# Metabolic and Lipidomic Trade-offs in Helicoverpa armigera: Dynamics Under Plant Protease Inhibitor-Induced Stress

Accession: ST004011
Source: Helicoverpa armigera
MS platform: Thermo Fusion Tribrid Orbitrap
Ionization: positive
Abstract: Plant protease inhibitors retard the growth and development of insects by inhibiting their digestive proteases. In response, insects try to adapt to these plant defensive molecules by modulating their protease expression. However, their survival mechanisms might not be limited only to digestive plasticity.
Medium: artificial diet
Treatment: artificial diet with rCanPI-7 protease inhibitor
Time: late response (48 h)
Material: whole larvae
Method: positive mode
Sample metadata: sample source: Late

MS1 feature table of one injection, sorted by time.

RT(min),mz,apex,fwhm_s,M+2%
4.95,702.495,6.8e5,13,12
4.95,675.262,1.7e5,11,-
4.95,688.479,9.2e4,9,-
4.95,476.374,8.0e4,18,-
4.95,673.530,5.8e4,141,-
4.95,815.394,4.8e4,16,-
4.98,814.561,8.9e5,16,-
4.98,747.406,7.7e5,11,12
4.98,831.559,5.0e5,34,-
4.98,701.474,4.9e5,15,-
4.98,657.437,4.2e5,16,11
4.98,727.275,3.4e5,11,-
4.98,852.538,3.2e5,15,-
4.98,836.543,3.2e5,16,-
4.98,834.527,3.2e5,24,-
4.98,868.532,1.2e5,22,-
4.98,663.481,7.3e4,24,-
4.98,629.503,6.5e4,117,-
4.98,661.466,6.0e4,24,-
4.98,575.260,5.9e4,16,-
4.98,545.311,5.9e4,16,-
4.98,559.397,4.2e4,9,-
5.01,413.337,3.6e5,15,-
5.01,445.254,1.1e5,15,-
5.01,770.498,1.0e5,13,-
5.01,1083.733,9.5e4,13,31
5.01,721.537,8.6e4,22,-
5.01,647.451,8.3e4,18,-
5.01,450.356,7.6e4,15,-
5.01,427.389,6.4e4,15,-
5.01,658.526,6.1e4,15,-
5.01,788.509,6.1e4,20,-
5.01,743.520,5.3e4,15,-
5.01,792.480,5.0e4,15,-
5.01,457.301,5.0e4,11,-
5.04,387.311,9.4e5,13,3
5.04,422.348,4.6e5,13,-
5.04,443.277,3.7e5,15,-
5.04,405.321,2.7e5,13,-
5.04,495.291,2.2e5,13,-
5.04,256.264,2.0e5,15,-
5.04,435.319,1.1e5,13,-
5.04,656.510,8.5e4,18,-
5.04,607.457,7.5e4,31,-
5.04,483.274,7.5e4,15,-
5.04,786.493,6.5e4,18,-
5.07,828.539,7.6e5,36,-
5.07,572.369,5.1e5,15,6
5.07,288.922,2.8e5,105,-
5.07,584.474,1.9e5,128,-
5.07,642.495,7.8e4,15,-
5.07,794.534,6.6e4,40,-
5.07,380.316,5.2e4,11,-
5.07,278.893,4.4e4,113,-
5.07,560.872,4.1e4,55,-
5.10,631.455,4.6e5,22,8
5.10,626.500,1.8e5,31,-
5.10,653.437,1.8e5,16,-
5.10,544.338,1.7e5,22,-
5.10,542.322,1.6e5,20,-
5.10,650.440,1.6e5,18,-
5.10,832.511,1.5e5,20,-
5.10,761.486,1.2e5,11,-
5.10,645.434,1.2e5,31,-
5.10,622.468,6.9e4,53,-
5.10,768.482,6.5e4,27,-
5.10,498.901,6.3e4,85,-
5.10,627.424,5.8e4,31,-
5.10,609.473,5.7e4,31,-
5.10,492.884,5.6e4,58,-
5.10,566.889,5.6e4,55,-
5.10,719.521,5.2e4,16,-
5.10,339.154,4.7e4,15,-
5.10,675.422,4.6e4,15,-
5.10,356.909,4.6e4,98,-
5.10,450.379,4.3e4,16,-
5.10,669.432,4.1e4,15,-
5.13,810.529,5.4e5,31,-
5.13,850.521,1.9e5,22,-
5.13,348.287,1.2e5,15,-
5.13,783.468,7.6e4,11,-
5.13,613.445,6.6e4,31,-
5.13,484.306,5.9e4,15,-
5.13,485.318,4.6e4,46,-
5.13,516.299,4.6e4,16,-
5.13,805.450,4.2e4,7,-
5.16,326.305,6.7e5,13,-
5.16,372.347,6.6e5,15,-
5.16,328.285,1.5e5,16,-
5.16,677.459,1.3e5,26,-
5.16,651.422,6.9e4,18,-
5.16,394.329,6.8e4,16,-
5.16,643.419,5.4e4,26,-
5.19,482.324,8.1e5,15,-
5.19,614.341,2.5e5,11,-
5.19,504.307,1.2e5,16,-
5.19,562.327,1.1e5,11,-
5.19,698.437,8.8e4,20,-
5.19,526.288,7.3e4,15,-
5.19,821.449,6.6e4,15,-
5.19,682.329,6.5e4,16,-
5.22,617.345,8.0e5,11,6
5.22,356.352,2.3e5,16,-
5.22,540.447,1.9e5,42,-
5.22,337.274,1.3e5,18,-
5.22,563.266,6.9e4,18,-
5.25,454.389,3.0e5,22,-
5.25,669.359,1.7e5,13,-
5.25,624.448,1.3e5,13,-
5.25,623.427,1.1e5,9,-
5.25,870.548,4.5e4,38,-
5.28,676.455,2.6e5,24,-
5.28,496.421,2.4e5,27,-
5.28,357.315,1.2e5,13,-
5.28,386.363,1.1e5,15,-
5.28,339.305,5.4e4,13,-
5.28,834.615,4.9e4,62,-
5.31,374.363,1.3e5,24,-
5.31,747.567,5.1e4,64,-
5.34,541.367,2.5e5,13,-
5.37,563.349,6.8e5,13,5
5.37,452.395,2.3e5,18,-
5.37,472.436,1.8e5,15,-
5.37,341.305,1.6e5,26,-
5.37,411.304,9.0e4,15,-
5.37,416.374,8.3e4,16,-
5.37,790.590,7.9e4,126,-
5.37,340.357,6.9e4,16,-
5.37,579.323,4.8e4,11,-
5.37,719.471,4.5e4,26,-
5.41,335.256,5.5e5,15,-
5.41,299.258,3.2e5,24,-
5.41,330.300,2.0e5,16,-
5.41,702.537,1.4e5,162,-
5.41,358.332,1.0e5,15,-
5.41,703.476,1.0e5,22,-
5.41,644.495,9.2e4,175,-
5.41,508.340,8.8e4,38,-
5.41,687.481,8.1e4,27,-
5.41,351.230,4.6e4,15,-
5.44,746.563,1.1e5,135,-
5.44,565.314,1.1e5,18,-
5.44,472.400,8.1e4,16,-
5.44,484.436,5.7e4,13,-
5.44,370.404,5.3e4,13,-
5.44,355.340,5.3e4,24,-
5.47,376.319,2.1e5,18,-
5.47,435.251,1.2e5,9,-
5.47,314.305,7.5e4,15,-
5.47,487.264,6.9e4,9,-
5.47,424.897,6.8e4,107,-
5.47,391.342,6.6e4,15,-
5.47,685.466,5.3e4,15,-
5.50,419.277,4.8e5,11,-
5.50,442.389,1.8e5,16,-
5.50,408.368,1.2e5,20,-
5.50,414.321,7.7e4,15,-
5.50,643.293,7.0e4,9,-
5.50,681.398,6.8e4,7,-
5.50,804.605,4.6e4,150,-
5.50,634.877,4.3e4,55,-
5.50,394.293,4.2e4,7,-
5.53,455.313,3.3e5,13,-
5.53,621.311,1.8e5,15,-
5.53,638.337,5.5e4,13,-
5.53,395.243,4.3e4,47,-
5.56,683.544,4.7e5,11,11
5.56,369.240,1.2e5,15,-
5.56,450.358,8.0e4,13,-
5.56,740.487,5.1e4,16,-
5.56,686.574,4.5e4,7,-
5.59,354.337,2.5e5,20,-
5.59,450.392,2.0e5,13,-
5.59,415.237,1.9e5,16,-
5.59,483.224,1.8e5,16,-
5.59,816.577,1.5e5,26,-
5.59,745.514,1.3e5,9,-
5.59,336.326,1.2e5,18,-
5.59,593.478,8.6e4,35,-
5.59,716.474,8.5e4,13,-
5.59,551.212,7.9e4,15,-
5.59,505.206,5.8e4,15,-
5.59,721.429,5.2e4,11,-
5.59,284.870,5.1e4,183,-
5.59,978.629,4.3e4,33,-
5.62,832.571,4.0e5,40,-
5.62,331.284,3.1e5,16,-
5.62,848.566,1.9e5,61,-
5.62,698.521,5.9e4,49,-
5.62,398.436,4.5e4,13,-
5.62,348.311,4.4e4,13,-
5.62,877.806,4.4e4,26,-
5.65,709.560,3.8e5,15,10
5.65,771.530,6.9e4,11,-
5.65,876.803,4.7e4,42,-
5.68,357.300,2.0e5,26,-
5.68,735.576,1.9e5,9,-
5.68,596.380,1.6e5,16,-
5.68,601.335,8.1e4,16,-
5.68,509.240,7.7e4,26,-
